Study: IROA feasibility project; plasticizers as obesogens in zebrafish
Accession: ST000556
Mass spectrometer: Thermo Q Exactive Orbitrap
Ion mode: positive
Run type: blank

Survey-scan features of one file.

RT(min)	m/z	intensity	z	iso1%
7.36	158.490	1.6e4	-	-
7.36	82.022	1.0e5	-	-
7.36	154.990	8.7e4	-	-
7.37	83.037	5.8e4	-	-
7.37	90.506	5.3e4	-	-
7.37	91.524	9.6e4	-	-
7.37	99.557	2.5e4	-	-
7.37	91.054	1.6e4	-	-
7.37	145.985	1.6e4	-	-
7.38	103.955	1.8e4	-	-
7.38	74.060	1.3e5	-	-
7.38	236.127	1.6e4	-	-
7.39	199.128	3.5e4	2	33
7.39	103.031	5.7e4	-	-
7.40	167.106	1.8e4	-	-
7.40	198.120	4.7e4	-	-
7.41	225.109	7.4e4	-	-
7.41	302.194	4.9e4	-	-
7.42	206.135	2.1e4	-	-
7.43	141.091	4.7e4	-	-
7.43	99.504	2.6e4	-	-
7.43	156.966	6.2e4	-	-
7.45	113.096	4.8e4	-	-
7.45	99.526	2.3e4	-	-
7.45	297.153	1.8e4	-	-
7.45	314.179	4.2e4	-	-
7.45	319.136	3.7e4	-	-
7.46	90.506	5.6e4	-	-
7.46	82.022	1.1e5	-	-
7.47	83.037	5.8e4	-	-
7.47	70.514	4.1e4	-	-
7.47	208.133	3.3e4	-	-
7.49	73.532	5.4e4	-	-
7.49	77.999	5.2e4	-	-
7.49	70.514	3.6e4	-	-
7.50	90.548	7.8e4	-	-
7.50	102.091	4.7e4	-	-
7.50	102.061	4.3e4	-	-
7.51	136.112	3.3e4	-	-
7.51	83.536	7.8e4	-	-
7.52	73.532	4.5e4	-	-
7.53	102.008	4.3e4	-	-
7.53	227.983	2.4e4	-	-
7.54	372.259	1.9e4	-	-
7.54	349.183	7.9e4	1	13
7.54	327.200	6.7e4	1	20
7.54	77.999	5.3e4	-	-
7.54	222.148	1.9e4	-	-
7.54	83.536	7.2e4	-	-
7.54	83.037	6.0e4	-	-
7.54	99.505	2.6e4	-	-
7.56	195.178	1.8e4	-	-
7.57	117.091	9.5e4	-	-
7.57	83.517	4.9e4	-	-
7.58	131.106	1.2e5	-	-
7.58	135.062	3.9e4	-	-
7.59	73.065	1.1e5	-	-
7.59	166.144	8.5e4	1	10
7.59	90.506	4.5e4	-	-
7.59	243.182	3.7e4	2	42
7.59	123.554	6.2e4	-	-
7.59	180.159	2.3e4	-	-
7.59	90.548	8.0e4	-	-
7.59	233.069	2.3e4	-	-
7.61	102.060	4.3e4	-	-
7.61	91.504	3.1e4	-	-
7.62	99.506	1.8e4	-	-
7.62	102.006	4.7e4	-	-
7.63	213.111	1.8e4	-	-
7.63	83.536	8.4e4	-	-
7.63	77.999	5.0e4	-	-
7.64	90.548	8.2e4	-	-
7.64	90.506	5.2e4	-	-
7.64	82.022	1.3e5	-	-
7.65	99.526	2.0e4	-	-
7.65	83.037	6.4e4	-	-
7.65	214.917	1.8e4	-	-
7.66	358.207	5.6e4	-	-
7.66	90.507	5.4e4	-	-
7.66	90.008	1.6e4	-	-
7.66	363.161	2.5e4	-	-
7.68	215.125	1.2e5	-	-
7.68	193.143	3.8e4	-	-
7.69	78.999	1.8e4	-	-
7.70	70.514	4.3e4	-	-
7.70	200.990	1.8e4	-	-
7.70	83.037	6.1e4	-	-
7.70	195.099	4.2e4	-	-
7.71	393.207	6.1e4	1	16
7.71	371.226	4.8e4	-	-
7.71	205.091	2.0e4	-	-
7.73	223.093	2.9e4	-	-
7.73	102.006	5.2e4	-	-
7.73	109.041	2.9e4	-	-
7.74	183.101	2.7e4	-	-
7.74	99.559	1.8e4	-	-
7.75	129.127	1.7e4	-	-
7.75	90.507	4.6e4	-	-
7.76	83.517	5.8e4	-	-
7.76	70.514	4.0e4	-	-
7.77	144.081	2.1e4	-	-
7.77	125.059	4.6e4	-	-
7.77	91.504	2.5e4	-	-
7.78	243.182	1.0e5	2	34
7.78	99.557	2.5e4	-	-
7.79	90.549	8.7e4	-	-
7.79	102.060	5.2e4	-	-
7.80	200.990	1.7e4	-	-
7.81	239.125	3.3e4	-	-
7.81	204.138	4.6e4	-	-
7.82	90.550	7.5e4	-	-
7.82	90.506	6.5e4	-	-
7.82	402.231	4.2e4	-	-
7.84	224.127	3.3e4	-	-
7.85	83.037	5.7e4	-	-
7.85	96.526	4.6e4	-	-
7.85	70.514	3.8e4	-	-
7.86	77.999	5.0e4	-	-
7.86	437.236	4.2e4	-	-
7.86	415.252	3.0e4	-	-
7.86	99.504	2.5e4	-	-
7.87	83.536	7.6e4	-	-
7.87	73.532	5.7e4	-	-
7.87	146.499	1.7e4	-	-
7.88	83.037	6.1e4	-	-
7.88	221.170	3.0e4	2	39
7.88	209.078	2.7e4	-	-
7.88	208.133	3.5e4	-	-
7.88	141.044	2.0e4	-	-
7.89	91.504	2.7e4	-	-
7.90	83.536	7.9e4	-	-
7.90	143.070	2.6e4	-	-
7.90	217.106	1.8e4	-	-
7.90	134.991	1.6e4	-	-
7.91	158.040	2.7e4	-	-
7.91	108.536	7.5e4	-	-
7.91	100.529	5.6e4	-	-
7.91	77.999	5.2e4	-	-
7.91	153.091	2.4e4	-	-
7.91	109.515	2.3e4	-	-
7.91	330.202	2.0e4	-	-
7.91	193.083	1.8e4	-	-
7.91	89.008	1.7e4	-	-
7.91	109.034	1.6e4	-	-
7.91	73.532	5.6e4	-	-
7.92	91.524	1.2e5	-	-
7.92	90.507	5.7e4	-	-
7.92	131.533	5.4e4	-	-
7.92	82.019	2.4e4	-	-
7.92	103.532	2.3e4	-	-
7.93	83.517	5.4e4	-	-
7.93	195.087	1.6e4	-	-
7.94	90.506	4.7e4	-	-
7.95	381.114	2.1e4	-	-
7.95	110.009	2.2e4	-	-
7.96	103.507	1.8e4	-	-
7.96	77.998	5.0e4	-	-
7.97	73.532	5.7e4	-	-
7.97	446.258	3.0e4	-	-
7.98	90.507	5.8e4	-	-
7.98	81.014	3.4e4	-	-
7.98	251.124	1.9e4	-	-
7.98	177.031	1.6e4	-	-
7.99	98.014	9.0e4	-	-
7.99	337.088	7.2e4	1	21
7.99	222.148	1.9e4	-	-
7.99	297.095	1.9e4	-	-
7.99	476.304	9.6e4	1	22
8.00	481.262	3.0e4	-	-
8.00	459.278	2.1e4	-	-
8.00	190.003	1.6e4	-	-
8.02	111.055	1.6e4	-	-
8.02	129.052	2.5e4	-	-
8.02	153.026	1.8e4	-	-
8.03	177.100	5.7e4	-	-
8.03	128.107	3.7e4	-	-
8.03	200.175	2.9e4	-	-
8.03	102.062	6.0e4	-	-
8.03	90.507	5.2e4	-	-
8.03	90.436	1.6e4	-	-
8.04	182.107	8.7e4	2	25
8.04	105.021	2.3e4	-	-
8.04	363.206	2.7e4	-	-
8.05	90.506	8.2e4	-	-
8.05	102.060	6.3e4	-	-
8.05	197.078	4.4e4	-	-
8.05	246.206	2.4e4	-	-
8.05	136.112	1.6e4	-	-
8.06	99.559	1.7e4	-	-
8.07	83.536	7.5e4	-	-
8.08	90.507	5.5e4	-	-
8.08	82.019	2.5e4	-	-
8.08	200.990	1.9e4	-	-
8.09	70.514	4.2e4	-	-
8.09	110.009	2.4e4	-	-
8.09	83.517	5.7e4	-	-
8.11	167.105	3.0e4	-	-
8.11	490.284	2.0e4	-	-
8.11	83.536	6.9e4	-	-
8.11	520.332	6.8e4	1	26
8.11	271.115	2.2e4	-	-
8.11	525.287	1.7e4	-	-
8.11	109.101	5.4e4	-	-
8.11	269.135	2.2e4	-	-
8.11	123.116	1.6e4	-	-
8.12	127.111	7.2e4	-	-
8.12	99.505	3.3e4	-	-
8.13	100.011	2.2e4	-	-
8.14	211.169	2.3e4	-	-
8.14	144.020	4.1e4	-	-
8.14	269.171	3.8e4	-	-
8.15	83.037	6.1e4	-	-
8.15	316.212	2.4e4	-	-
8.15	153.138	2.2e4	-	-
8.15	83.536	7.1e4	-	-
8.15	167.033	5.5e4	-	-
8.16	330.204	8.2e4	1	18
8.16	90.550	6.6e4	-	-
8.16	206.117	2.4e4	-	-
8.16	197.116	2.1e4	-	-
8.16	200.990	1.9e4	-	-
8.16	90.507	4.9e4	-	-
8.16	147.030	4.4e4	-	-
8.16	293.190	2.7e4	-	-
8.16	199.094	2.5e4	-	-
8.17	82.022	1.3e5	-	-
8.18	83.517	5.4e4	-	-
8.18	130.509	5.4e4	-	-
8.19	70.514	4.6e4	-	-
8.19	279.156	3.9e4	-	-
8.20	90.507	5.7e4	-	-
8.20	169.086	6.7e4	-	-
8.20	139.497	3.3e4	-	-
8.20	191.068	2.4e4	-	-
8.21	77.998	3.9e4	-	-
8.21	83.536	7.6e4	-	-
8.22	564.359	4.0e4	-	-
8.22	534.309	1.6e4	-	-
8.23	91.524	1.0e5	-	-
8.23	73.532	6.0e4	-	-
8.23	427.185	3.4e4	1	15
8.24	211.094	3.1e4	-	-
8.24	110.009	2.7e4	-	-
8.24	170.118	2.7e4	-	-
8.24	119.013	5.7e4	-	-
8.24	77.998	5.3e4	-	-
8.24	82.518	1.8e4	-	-
8.25	81.014	3.3e4	-	-
8.25	188.128	2.7e4	-	-
8.25	90.518	2.6e4	-	-
8.25	210.111	1.6e4	-	-
8.25	269.135	3.0e4	-	-
8.25	90.506	5.1e4	-	-
8.25	102.028	5.1e4	-	-
8.25	91.504	2.6e4	-	-
8.26	83.536	7.3e4	-	-
8.27	77.998	4.1e4	-	-
8.27	91.528	3.0e4	-	-
8.29	195.993	5.0e4	-	-
8.29	99.507	1.9e4	-	-
8.30	73.532	5.7e4	-	-
8.30	90.548	8.6e4	-	-
8.30	102.061	7.4e4	-	-
8.30	83.536	7.4e4	-	-
8.30	83.037	5.6e4	-	-
8.30	81.540	1.6e4	-	-
8.31	90.507	6.5e4	-	-
8.31	99.558	2.4e4	-	-
8.31	313.209	2.0e4	-	-
8.31	608.381	1.8e4	-	-
8.31	304.696	2.1e4	-	-
8.31	116.002	1.6e4	-	-
8.32	99.505	2.5e4	-	-
8.32	205.083	2.0e4	-	-
8.32	81.014	2.9e4	-	-
8.34	230.153	2.6e4	-	-
8.34	102.006	7.2e4	-	-
8.34	102.063	4.8e4	-	-
8.34	231.122	3.3e4	-	-
8.35	192.102	2.3e4	-	-
8.35	271.115	6.2e4	1	17
8.35	123.040	4.8e4	-	-
8.35	282.905	1.6e4	-	-
8.35	124.544	1.6e4	-	-
8.35	82.022	1.4e5	-	-
8.35	82.019	3.3e4	-	-
8.36	90.506	5.4e4	-	-
8.36	81.070	2.0e4	-	-
8.36	213.111	2.7e4	-	-
8.37	103.526	1.9e4	-	-
8.37	304.175	1.6e4	-	-
8.37	269.135	2.4e4	-	-
8.38	165.090	1.8e4	-	-
8.39	133.101	2.3e4	-	-
8.39	232.133	1.7e4	-	-
8.39	111.055	1.6e4	-	-
8.39	169.122	6.4e4	-	-
8.39	83.037	5.3e4	-	-
8.39	127.075	3.6e4	-	-
8.39	230.138	3.1e4	-	-
8.39	91.524	1.1e5	-	-
8.39	90.506	6.1e4	-	-
8.39	151.112	5.7e4	-	-
8.39	337.699	1.9e4	-	-
8.40	335.222	3.1e4	-	-
8.40	326.709	2.2e4	-	-
8.40	318.195	1.8e4	-	-
8.40	90.503	8.7e4	-	-
8.40	102.006	7.0e4	-	-
8.41	235.093	1.0e5	-	-
8.41	90.550	6.5e4	-	-
8.41	102.062	7.1e4	-	-
8.41	172.133	3.2e4	-	-
8.41	177.114	1.8e4	-	-
8.42	91.528	3.4e4	-	-
8.42	82.519	2.0e4	-	-
8.42	187.096	1.6e4	-	-
8.42	83.517	6.3e4	-	-
8.43	251.184	1.1e5	1	12
8.43	168.109	1.0e5	2	29
8.43	335.211	1.8e4	-	-
8.44	90.549	8.6e4	-	-
8.44	81.540	1.6e4	-	-
8.44	459.255	2.8e4	-	-
8.44	110.009	2.3e4	-	-
8.45	83.038	3.8e4	-	-
8.45	114.497	3.3e4	-	-
8.45	99.557	2.4e4	-	-
8.45	287.088	2.0e4	-	-
8.46	224.185	1.6e4	-	-
8.46	109.101	7.0e4	-	-
8.47	127.111	4.1e4	-	-
8.47	73.532	4.9e4	-	-
8.47	357.235	2.8e4	-	-
8.48	110.009	2.4e4	-	-
8.48	197.992	2.3e4	-	-
8.48	348.722	1.6e4	-	-
8.48	89.008	1.7e4	-	-
8.48	82.519	2.4e4	-	-
8.49	83.517	6.7e4	-	-
8.49	102.063	6.2e4	-	-
8.49	83.037	5.4e4	-	-
8.50	397.175	1.8e4	-	-
8.50	78.999	1.7e4	-	-
8.51	207.158	6.2e4	-	-
8.51	229.141	6.0e4	-	-
8.51	73.532	5.9e4	-	-
8.51	459.255	5.7e4	1	21
8.51	183.132	1.9e4	-	-
8.51	238.113	1.7e4	-	-
8.52	255.119	2.2e4	-	-
8.52	77.999	5.6e4	-	-
8.52	107.033	2.1e4	-	-
8.53	143.106	5.4e4	-	-
8.53	125.096	4.4e4	-	-
8.53	204.102	2.6e4	-	-
8.53	141.062	1.6e4	-	-
8.54	90.503	8.4e4	-	-
8.54	99.505	2.5e4	-	-
8.54	123.055	1.7e4	-	-
8.54	363.237	5.0e4	1	24
8.54	221.609	1.7e4	-	-
8.55	379.247	2.5e4	2	36
8.55	201.096	2.1e4	-	-
8.55	285.130	2.9e4	-	-
8.56	70.514	4.0e4	-	-
8.56	129.091	3.0e4	-	-
8.56	136.544	6.0e4	-	-
8.57	97.534	4.6e4	-	-
8.57	277.067	4.5e4	-	-
8.57	139.075	3.1e4	-	-
8.57	83.517	7.1e4	-	-
8.57	111.080	4.2e4	-	-
8.57	148.553	2.4e4	-	-
8.57	83.085	1.8e4	-	-
8.57	127.539	1.6e4	-	-
8.58	175.096	9.6e4	1	6
8.58	90.506	4.8e4	-	-
8.58	254.069	2.0e4	-	-
8.58	73.532	6.2e4	-	-
8.59	124.544	2.0e4	-	-
8.59	214.143	1.6e4	-	-
8.60	213.111	2.0e4	-	-
8.60	90.549	8.0e4	-	-
8.61	83.037	4.9e4	-	-
8.62	73.532	5.7e4	-	-
8.62	401.261	2.3e4	-	-
8.62	102.006	8.0e4	-	-
8.63	102.063	5.2e4	-	-
8.63	165.089	1.6e4	-	-
8.63	207.099	2.0e4	-	-
8.63	135.117	1.6e4	-	-
8.64	83.517	6.2e4	-	-
8.64	103.532	2.4e4	-	-
8.64	267.156	2.4e4	-	-
8.64	91.054	1.8e4	-	-
8.64	105.531	1.6e4	-	-
8.65	363.237	7.5e4	1	19
8.65	90.507	6.1e4	-	-
8.65	168.109	4.2e4	-	-
